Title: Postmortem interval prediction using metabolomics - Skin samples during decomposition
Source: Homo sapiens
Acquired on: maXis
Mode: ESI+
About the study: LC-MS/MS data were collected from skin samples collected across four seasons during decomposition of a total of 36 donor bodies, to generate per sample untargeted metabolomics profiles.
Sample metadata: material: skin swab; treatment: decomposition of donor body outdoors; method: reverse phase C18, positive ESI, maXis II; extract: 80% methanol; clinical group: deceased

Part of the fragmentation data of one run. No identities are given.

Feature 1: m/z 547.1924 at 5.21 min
# STRONG [over 33%]
337.107
# MEDIUM [8 to 33%]
233.081 338.108 545.264 545.329 545.342
# WEAK [up to 8%]
199.094 233.039 249.102 335.226

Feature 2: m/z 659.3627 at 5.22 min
# STRONG [over 33%]
227.128 245.135 471.254 641.360
# MEDIUM [8 to 33%]
415.228 453.244 472.247 472.269 623.334 657.265

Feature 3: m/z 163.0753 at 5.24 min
# STRONG [over 33%]
105.035

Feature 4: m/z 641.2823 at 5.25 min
# STRONG [over 33%]
214.119 227.066 227.103 227.131 337.105 453.167 471.191 639.382
# MEDIUM [8 to 33%]
195.145 264.086

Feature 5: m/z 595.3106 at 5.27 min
# STRONG [over 33%]
593.336 595.308
# MEDIUM [8 to 33%]
268.221 279.160 279.204 335.218 337.108 338.110 593.258 593.410

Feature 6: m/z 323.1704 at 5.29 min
# STRONG [over 33%]
176.079 177.086 259.172 321.219
# MEDIUM [8 to 33%]
109.076 133.064 151.071 191.075 215.106 308.134

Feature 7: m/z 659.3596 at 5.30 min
# STRONG [over 33%]
227.131 318.300 321.204 345.154 345.171 415.221 416.235 453.242 624.335
# MEDIUM [8 to 33%]
171.107

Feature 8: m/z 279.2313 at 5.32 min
# STRONG [over 33%]
107.081 109.102 127.108 142.121 149.132 179.089 209.154 222.120 243.094 261.212

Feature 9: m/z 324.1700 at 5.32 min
# STRONG [over 33%]
147.073 154.153 157.050 161.060 171.078 176.032 176.083 177.073 189.091 265.091

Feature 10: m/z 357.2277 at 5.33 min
# STRONG [over 33%]
357.229
# MEDIUM [8 to 33%]
127.117 163.077 187.128 189.162 195.100 196.142 321.220 355.255 355.272

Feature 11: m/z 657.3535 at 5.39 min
# STRONG [over 33%]
227.128 397.216 415.221 469.241 639.329
# MEDIUM [8 to 33%]
189.110 337.095 451.224 621.328 655.342

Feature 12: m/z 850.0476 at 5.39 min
# STRONG [over 33%]
808.000 808.999 850.047
# MEDIUM [8 to 33%]
281.097 539.298 563.976 675.959 807.892 847.461 848.481

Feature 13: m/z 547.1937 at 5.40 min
# STRONG [over 33%]
337.101
# MEDIUM [8 to 33%]
181.048 227.127 233.078 338.097 338.241 545.316
# WEAK [up to 8%]
245.135 261.118 271.185

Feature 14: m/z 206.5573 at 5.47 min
# STRONG [over 33%]
105.034
# MEDIUM [8 to 33%]
160.981 189.123 189.146 195.927 197.018 199.008 201.980

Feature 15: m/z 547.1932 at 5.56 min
# STRONG [over 33%]
337.100
# MEDIUM [8 to 33%]
233.076 338.105 545.342
# WEAK [up to 8%]
183.101 234.089 255.131 323.189 335.227 379.174

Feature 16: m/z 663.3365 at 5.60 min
# STRONG [over 33%]
337.101 663.333
# MEDIUM [8 to 33%]
249.108 281.245 299.263 337.224 349.206 351.195 475.236
# WEAK [up to 8%]
661.389

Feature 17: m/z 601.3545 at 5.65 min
# STRONG [over 33%]
227.130 365.126 397.214 413.257 415.230 583.338
# MEDIUM [8 to 33%]
171.109 291.193 337.115 413.212

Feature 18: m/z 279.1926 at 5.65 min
# STRONG [over 33%]
279.193
# MEDIUM [8 to 33%]
93.072 121.106 135.121 137.123 141.126 149.013 175.110 188.148 232.185

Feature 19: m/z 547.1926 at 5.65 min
# STRONG [over 33%]
337.103
# MEDIUM [8 to 33%]
233.076 335.218 337.225 338.111 339.108 545.288 545.366
# WEAK [up to 8%]
234.072 509.309

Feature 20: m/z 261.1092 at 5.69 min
# STRONG [over 33%]
261.111
# WEAK [up to 8%]
95.083 109.101 149.132 159.105 173.134 226.123 243.196 245.098 245.174

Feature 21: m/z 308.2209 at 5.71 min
# STRONG [over 33%]
79.053 164.101 189.105 192.141 271.134 289.214 290.216
# MEDIUM [8 to 33%]
99.106 178.153 290.183

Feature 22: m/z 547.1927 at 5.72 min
# STRONG [over 33%]
337.105
# MEDIUM [8 to 33%]
233.080 338.111 545.365
# WEAK [up to 8%]
119.096 133.084 234.036 485.252 544.350 544.396

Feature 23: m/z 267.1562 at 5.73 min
# STRONG [over 33%]
155.108 267.154
# MEDIUM [8 to 33%]
93.073 111.075 169.147 223.170 223.207 251.178 251.207
# WEAK [up to 8%]
99.048

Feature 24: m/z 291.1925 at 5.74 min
# STRONG [over 33%]
291.190
# MEDIUM [8 to 33%]
155.108 210.874 235.206 255.233 263.091
# WEAK [up to 8%]
163.111 247.191 251.191 289.256

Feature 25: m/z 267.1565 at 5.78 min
# STRONG [over 33%]
267.154
# MEDIUM [8 to 33%]
249.141 251.200
# WEAK [up to 8%]
87.049 121.108 125.072 163.117 209.107 216.093 223.172

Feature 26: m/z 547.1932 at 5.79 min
# STRONG [over 33%]
337.098
# MEDIUM [8 to 33%]
233.078 338.101 545.329
# WEAK [up to 8%]
195.105 203.011 233.043 255.229 431.240 529.377

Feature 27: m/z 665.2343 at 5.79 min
# STRONG [over 33%]
337.103 351.108
# MEDIUM [8 to 33%]
99.046 337.009 351.204 352.129 365.148 369.208 395.274 663.437

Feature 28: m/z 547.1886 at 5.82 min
# STRONG [over 33%]
337.102
# MEDIUM [8 to 33%]
233.077 338.108 545.337
# WEAK [up to 8%]
139.117 335.217 337.012 339.117 401.218 532.304

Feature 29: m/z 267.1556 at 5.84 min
# STRONG [over 33%]
267.158
# MEDIUM [8 to 33%]
98.986 123.078 159.109 167.102 197.146 222.106 250.203 251.184 251.205

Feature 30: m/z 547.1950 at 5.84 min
# STRONG [over 33%]
337.103 338.110
# MEDIUM [8 to 33%]
233.077 261.113 335.220 338.077 356.195 545.285 545.343
# WEAK [up to 8%]
337.038

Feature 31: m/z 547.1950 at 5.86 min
# STRONG [over 33%]
337.106
# MEDIUM [8 to 33%]
233.081 255.231 261.113 338.102 545.339
# WEAK [up to 8%]
293.210 337.249 338.063 544.344

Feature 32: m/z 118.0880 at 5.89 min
# STRONG [over 33%]
118.088
# MEDIUM [8 to 33%]
118.064
# WEAK [up to 8%]
118.342

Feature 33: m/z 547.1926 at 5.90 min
# STRONG [over 33%]
337.069 337.107
# MEDIUM [8 to 33%]
227.129 233.080 337.036 338.103 545.337
# WEAK [up to 8%]
245.124 335.217 337.237

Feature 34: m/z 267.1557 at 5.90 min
# STRONG [over 33%]
267.159
# MEDIUM [8 to 33%]
81.057 97.100 98.986 153.170 185.154 191.168 197.148 215.027 225.031

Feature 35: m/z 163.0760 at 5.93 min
# STRONG [over 33%]
105.034 163.078
# WEAK [up to 8%]
91.048

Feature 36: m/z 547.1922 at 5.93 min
# STRONG [over 33%]
337.104
# MEDIUM [8 to 33%]
233.079 337.055 338.102 405.198 545.303 545.357
# WEAK [up to 8%]
233.029 275.200 338.072

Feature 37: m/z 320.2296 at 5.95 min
# STRONG [over 33%]
97.097 139.090 150.060 151.111 213.115 283.033 293.112 302.224 304.199 313.057

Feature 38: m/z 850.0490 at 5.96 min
# STRONG [over 33%]
807.996 808.997 850.050
# MEDIUM [8 to 33%]
227.119 294.218 431.930 433.255 507.271 543.966 675.935

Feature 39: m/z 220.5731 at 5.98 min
# STRONG [over 33%]
95.086 105.035
# MEDIUM [8 to 33%]
135.100 151.076 166.121 173.106 177.161 182.980 197.015 215.023

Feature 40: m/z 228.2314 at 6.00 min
# STRONG [over 33%]
228.232
# MEDIUM [8 to 33%]
149.062 158.153 209.159 211.102
# WEAK [up to 8%]
125.101 127.065 132.095 133.098 219.049

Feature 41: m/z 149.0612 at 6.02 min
# STRONG [over 33%]
149.059
# MEDIUM [8 to 33%]
105.035
# WEAK [up to 8%]
127.005

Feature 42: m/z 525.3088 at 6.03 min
# STRONG [over 33%]
161.088 195.084 523.319
# MEDIUM [8 to 33%]
143.106 211.109 267.149 302.201 465.842 507.319 522.324

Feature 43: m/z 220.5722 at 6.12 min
# STRONG [over 33%]
105.018 105.036 163.072
# MEDIUM [8 to 33%]
104.960 160.997 197.019 198.994 207.049 209.060 212.978

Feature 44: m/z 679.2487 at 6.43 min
# STRONG [over 33%]
337.103 365.135
# MEDIUM [8 to 33%]
338.111 366.135 677.387 677.444
# WEAK [up to 8%]
247.201 379.145 379.282 463.274

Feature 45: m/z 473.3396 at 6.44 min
# STRONG [over 33%]
473.339
# WEAK [up to 8%]
85.103 89.059 91.062 133.084 177.115 181.111 221.143 427.322 471.299

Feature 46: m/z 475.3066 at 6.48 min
# STRONG [over 33%]
473.336 475.301
# MEDIUM [8 to 33%]
89.061 113.122 117.080 133.079 177.090 177.116 285.188 319.207

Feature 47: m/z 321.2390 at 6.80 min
# STRONG [over 33%]
321.238
# MEDIUM [8 to 33%]
97.067 107.070 133.101 143.104 155.102 206.997 241.206 305.203 319.223

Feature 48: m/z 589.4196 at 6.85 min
# STRONG [over 33%]
589.419
# MEDIUM [8 to 33%]
409.343
# WEAK [up to 8%]
173.123 314.124 410.329 410.358 429.366 531.401 587.326 587.423

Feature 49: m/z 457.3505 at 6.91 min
# STRONG [over 33%]
455.351 457.351
# MEDIUM [8 to 33%]
207.173 229.153
# WEAK [up to 8%]
189.163 207.155 233.154 247.168 438.342 455.267

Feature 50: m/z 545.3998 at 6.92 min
# STRONG [over 33%]
545.393
# MEDIUM [8 to 33%]
337.108
# WEAK [up to 8%]
246.143 260.143 319.117 337.010 338.107 417.201 487.311 524.342

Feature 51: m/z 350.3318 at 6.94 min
# STRONG [over 33%]
333.301 350.335
# MEDIUM [8 to 33%]
98.980 122.098 133.088 151.054 151.096 198.182 303.235 334.296

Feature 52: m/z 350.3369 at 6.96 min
# STRONG [over 33%]
350.340
# MEDIUM [8 to 33%]
88.106 133.088 151.091 157.149 333.302 334.290 348.274
# WEAK [up to 8%]
88.115 105.064

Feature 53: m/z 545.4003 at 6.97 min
# STRONG [over 33%]
545.399
# MEDIUM [8 to 33%]
337.101
# WEAK [up to 8%]
171.102 189.109 233.075 241.140 335.242 525.366 543.333 543.373

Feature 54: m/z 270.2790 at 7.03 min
# STRONG [over 33%]
270.279
# MEDIUM [8 to 33%]
200.199
# WEAK [up to 8%]
103.078 111.120 153.175 184.174 200.165 211.209 228.196 253.182

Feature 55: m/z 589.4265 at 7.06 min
# STRONG [over 33%]
589.430
# MEDIUM [8 to 33%]
409.347
# WEAK [up to 8%]
161.125 410.349 411.321 411.357 412.370 427.349 586.358 587.361

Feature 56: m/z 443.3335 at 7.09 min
# STRONG [over 33%]
203.124 233.082 249.154 425.331 427.363 441.343
# MEDIUM [8 to 33%]
213.080 253.218 425.288 426.346

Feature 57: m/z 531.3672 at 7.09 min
# STRONG [over 33%]
529.353
# MEDIUM [8 to 33%]
219.140 231.143 233.124 271.067 293.211 325.292 331.210 490.293 493.352

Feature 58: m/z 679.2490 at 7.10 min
# STRONG [over 33%]
337.103 365.133
# MEDIUM [8 to 33%]
338.098 366.138 677.445
# WEAK [up to 8%]
366.087 367.122 367.156 676.430 677.395

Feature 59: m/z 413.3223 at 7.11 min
# STRONG [over 33%]
413.321
# MEDIUM [8 to 33%]
394.347 411.362
# WEAK [up to 8%]
130.047 148.062 161.096 242.174 268.154 271.207 397.307

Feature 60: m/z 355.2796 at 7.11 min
# STRONG [over 33%]
355.277
# MEDIUM [8 to 33%]
83.090 97.070 167.102 195.095 199.143 225.070 277.257 333.295 353.286

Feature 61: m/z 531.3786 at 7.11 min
# STRONG [over 33%]
117.075 175.111 197.114 221.143 230.106 272.234 469.337 493.294 529.320 529.364

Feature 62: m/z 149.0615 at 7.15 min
# STRONG [over 33%]
149.062
# MEDIUM [8 to 33%]
105.036 106.040
# WEAK [up to 8%]
105.881

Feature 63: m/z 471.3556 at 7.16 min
# STRONG [over 33%]
189.116 469.333
# MEDIUM [8 to 33%]
143.068 171.099 261.108 269.235 294.287 335.241 453.317 469.308

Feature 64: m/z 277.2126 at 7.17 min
# STRONG [over 33%]
277.213
# MEDIUM [8 to 33%]
181.132
# WEAK [up to 8%]
138.044 193.149 233.124 248.013 249.178

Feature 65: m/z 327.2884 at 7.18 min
# STRONG [over 33%]
325.204 325.271 327.287
# MEDIUM [8 to 33%]
97.111 111.119 121.088 190.175 240.182 291.261 325.360

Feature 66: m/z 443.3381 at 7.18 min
# STRONG [over 33%]
123.082 143.066 161.101 181.116 187.148 233.072 257.190 427.333 441.321 441.362

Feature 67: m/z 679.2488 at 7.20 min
# STRONG [over 33%]
337.104 365.134
# MEDIUM [8 to 33%]
349.271 353.263 366.140 677.463
# WEAK [up to 8%]
338.093 351.278 353.225 367.147

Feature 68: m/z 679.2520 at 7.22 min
# STRONG [over 33%]
337.103 365.137 677.481
# MEDIUM [8 to 33%]
338.114 366.138
# WEAK [up to 8%]
239.125 338.045 338.082 366.069 676.480

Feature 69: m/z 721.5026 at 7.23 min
# STRONG [over 33%]
721.504
# MEDIUM [8 to 33%]
227.120 719.494
# WEAK [up to 8%]
163.075 283.166 337.074 337.102 337.113 419.289 719.443

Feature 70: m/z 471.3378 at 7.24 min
# STRONG [over 33%]
227.127 261.114 351.302 356.675 411.302 411.329 453.342 454.331 455.236 468.450

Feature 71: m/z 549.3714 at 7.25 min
# STRONG [over 33%]
337.107 549.370
# MEDIUM [8 to 33%]
233.074 546.413 547.356
# WEAK [up to 8%]
309.199 338.048 338.102 422.168 547.412

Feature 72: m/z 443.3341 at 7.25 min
# STRONG [over 33%]
443.333
# MEDIUM [8 to 33%]
130.044 201.162 207.180 233.077 279.231 389.171 425.339 427.363 441.319

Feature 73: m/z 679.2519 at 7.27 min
# STRONG [over 33%]
337.101 365.135
# MEDIUM [8 to 33%]
338.101 366.142 677.443 677.483
# WEAK [up to 8%]
230.127 267.160 293.183 514.403

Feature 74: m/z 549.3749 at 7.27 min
# STRONG [over 33%]
337.105 549.378
# MEDIUM [8 to 33%]
338.102 546.394 547.336
# WEAK [up to 8%]
93.072 154.103 215.078 233.077 537.739

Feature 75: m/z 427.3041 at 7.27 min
# STRONG [over 33%]
427.309
# MEDIUM [8 to 33%]
193.084 203.150 283.206 299.255 393.323 409.341 410.344 411.355 425.329

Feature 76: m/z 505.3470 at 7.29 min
# STRONG [over 33%]
505.351
# MEDIUM [8 to 33%]
377.195 466.286 502.393
# WEAK [up to 8%]
226.166 277.150 335.149 465.315 502.360 503.315

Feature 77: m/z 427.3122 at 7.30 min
# STRONG [over 33%]
161.127 166.099 183.118 185.127 268.260 340.281 391.340 409.320 409.343 411.308

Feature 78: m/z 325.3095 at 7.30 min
# STRONG [over 33%]
95.074 127.153 165.100 181.165 219.213 257.087 297.244 307.310 308.298 325.313

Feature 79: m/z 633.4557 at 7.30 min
# STRONG [over 33%]
631.417 633.450
# MEDIUM [8 to 33%]
183.125 190.036 235.061 235.129 286.246 413.293 443.341 463.286

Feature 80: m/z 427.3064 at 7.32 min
# STRONG [over 33%]
427.309
# MEDIUM [8 to 33%]
83.064 107.084 120.068 149.134 151.112 299.262 340.270 381.293 409.347

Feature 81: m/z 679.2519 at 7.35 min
# STRONG [over 33%]
337.106 365.133
# MEDIUM [8 to 33%]
338.107 366.138
# WEAK [up to 8%]
325.208 367.131 676.440 677.231 677.456 677.492

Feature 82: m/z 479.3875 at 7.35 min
# STRONG [over 33%]
207.144 443.354 444.362 459.357 461.322 461.362 477.337
# MEDIUM [8 to 33%]
249.164 283.174 440.285

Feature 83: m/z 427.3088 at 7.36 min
# STRONG [over 33%]
427.304
# MEDIUM [8 to 33%]
411.324
# WEAK [up to 8%]
157.084 158.109 191.176 340.268 341.276 377.286 389.313 425.325

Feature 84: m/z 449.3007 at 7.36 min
# STRONG [over 33%]
176.117 216.150 239.143 347.296 395.299 429.290 431.330 432.321 447.282 447.318

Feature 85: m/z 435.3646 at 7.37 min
# STRONG [over 33%]
90.061 187.113 233.072 233.107 239.144 309.161 319.212 377.269 409.336 433.279

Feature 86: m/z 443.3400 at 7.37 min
# STRONG [over 33%]
443.338
# MEDIUM [8 to 33%]
157.108 163.109 233.079 287.195 395.346 425.336 427.323 441.268 441.313

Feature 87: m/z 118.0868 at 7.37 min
# STRONG [over 33%]
118.087
# MEDIUM [8 to 33%]
117.109 117.933
# WEAK [up to 8%]
118.199

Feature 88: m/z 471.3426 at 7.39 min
# STRONG [over 33%]
171.106 189.119 213.109 231.123 255.209 261.099 453.320 454.346 469.299 469.356

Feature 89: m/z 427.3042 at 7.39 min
# STRONG [over 33%]
427.304
# MEDIUM [8 to 33%]
140.091 159.120 246.144 269.202 353.333 408.343 409.312 411.354 425.285

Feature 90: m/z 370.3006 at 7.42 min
# STRONG [over 33%]
182.128 213.170 245.212 350.313 350.346 351.337 368.270 368.323 368.360 370.301

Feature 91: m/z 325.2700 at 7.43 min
# STRONG [over 33%]
84.095 111.049 194.065 325.269
# MEDIUM [8 to 33%]
111.082 177.122 219.095 267.068 279.239 308.044

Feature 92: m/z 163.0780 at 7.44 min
# STRONG [over 33%]
105.034 163.076
# MEDIUM [8 to 33%]
117.068

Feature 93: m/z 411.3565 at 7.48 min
# STRONG [over 33%]
139.143 145.068 199.119 229.124 253.179 265.155 273.167 393.340 395.337 409.299

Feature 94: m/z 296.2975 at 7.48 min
# STRONG [over 33%]
279.190 296.296
# MEDIUM [8 to 33%]
99.087 109.109 128.069 198.173 247.238 251.196 277.127 278.257

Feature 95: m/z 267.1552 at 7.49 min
# STRONG [over 33%]
97.097 109.104 112.038 121.103 149.142 203.150 233.215 249.150 249.201 251.233

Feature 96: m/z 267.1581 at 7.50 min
# STRONG [over 33%]
267.155
# MEDIUM [8 to 33%]
233.155 251.240
# WEAK [up to 8%]
249.135

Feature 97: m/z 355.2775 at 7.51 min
# STRONG [over 33%]
355.281
# MEDIUM [8 to 33%]
105.069 131.093 167.117 313.254 331.292 332.300 335.283 337.200 353.281

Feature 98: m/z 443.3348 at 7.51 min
# STRONG [over 33%]
105.070 109.104 163.119 237.215 242.164 299.251 424.368 430.311 441.320 441.377

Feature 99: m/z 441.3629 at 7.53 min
# STRONG [over 33%]
109.108 123.113 189.125 189.152 201.158 205.179 299.261 423.356 424.371 439.353

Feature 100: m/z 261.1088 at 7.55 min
# STRONG [over 33%]
261.109
# WEAK [up to 8%]
261.002 261.212 261.279 261.303

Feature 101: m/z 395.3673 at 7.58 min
# STRONG [over 33%]
93.060 95.088 157.032 159.118 177.162 195.135 205.185 237.124 267.136 393.244

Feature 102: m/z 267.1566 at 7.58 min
# STRONG [over 33%]
249.138 250.091 250.156 251.216

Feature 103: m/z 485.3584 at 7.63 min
# STRONG [over 33%]
213.116 313.269 469.349 485.365
# MEDIUM [8 to 33%]
191.187 231.087 231.130 425.336 482.330 483.340

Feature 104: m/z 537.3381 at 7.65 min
# STRONG [over 33%]
535.341 537.338
# MEDIUM [8 to 33%]
139.112 171.109 211.092 393.239 394.190 423.267 534.343 535.411

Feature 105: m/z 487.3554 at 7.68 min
# STRONG [over 33%]
469.358 485.334 487.349
# MEDIUM [8 to 33%]
137.069 165.096 207.140 213.114 468.315 485.294 485.414

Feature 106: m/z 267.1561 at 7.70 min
# STRONG [over 33%]
81.077 93.067 99.048 125.121 167.114 233.227 237.072 249.123 251.214 265.043

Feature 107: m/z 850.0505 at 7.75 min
# STRONG [over 33%]
808.009 808.986 850.055
# MEDIUM [8 to 33%]
319.906 319.931 337.106 539.322 655.953 847.543 848.533

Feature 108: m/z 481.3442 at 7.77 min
# STRONG [over 33%]
479.330 481.347
# MEDIUM [8 to 33%]
125.095 171.081 177.117 189.111 209.034 239.232 283.152 461.369

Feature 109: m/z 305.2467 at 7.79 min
# STRONG [over 33%]
143.085 145.089 219.174 260.233 289.202
# MEDIUM [8 to 33%]
167.976

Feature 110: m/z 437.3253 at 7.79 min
# STRONG [over 33%]
311.267
# MEDIUM [8 to 33%]
159.117 199.144 255.188 279.231 311.191 316.185 324.263 417.379 435.286

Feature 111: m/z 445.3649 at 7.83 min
# STRONG [over 33%]
303.229 443.283 443.343 445.362
# MEDIUM [8 to 33%]
149.064 247.248 269.193 381.325 389.117 427.362

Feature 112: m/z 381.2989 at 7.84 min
# STRONG [over 33%]
105.073 107.083 122.102 381.304
# MEDIUM [8 to 33%]
123.107 196.130 251.124 255.212 257.185 379.207

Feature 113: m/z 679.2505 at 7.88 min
# STRONG [over 33%]
337.106 365.134
# MEDIUM [8 to 33%]
366.141
# WEAK [up to 8%]
338.072 338.100 367.149 449.299 676.504 677.433 677.463

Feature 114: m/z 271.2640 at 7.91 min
# STRONG [over 33%]
85.099 89.054 95.091 117.096 125.100 157.121 167.137 200.158 219.201 234.231

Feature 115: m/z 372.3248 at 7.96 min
# STRONG [over 33%]
372.329
# MEDIUM [8 to 33%]
88.101 122.094 128.107 259.188 275.221 288.113 329.260 353.303 355.074

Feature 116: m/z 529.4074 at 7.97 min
# STRONG [over 33%]
529.400
# MEDIUM [8 to 33%]
172.096 189.163 195.104 198.152 527.272
# WEAK [up to 8%]
170.126 253.136 417.237 527.402

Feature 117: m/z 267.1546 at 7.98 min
# STRONG [over 33%]
95.091 249.145 265.138

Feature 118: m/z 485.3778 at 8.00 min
# STRONG [over 33%]
485.381
# MEDIUM [8 to 33%]
467.396 483.349
# WEAK [up to 8%]
81.077 129.059 163.077 170.156 209.119 230.006 269.183
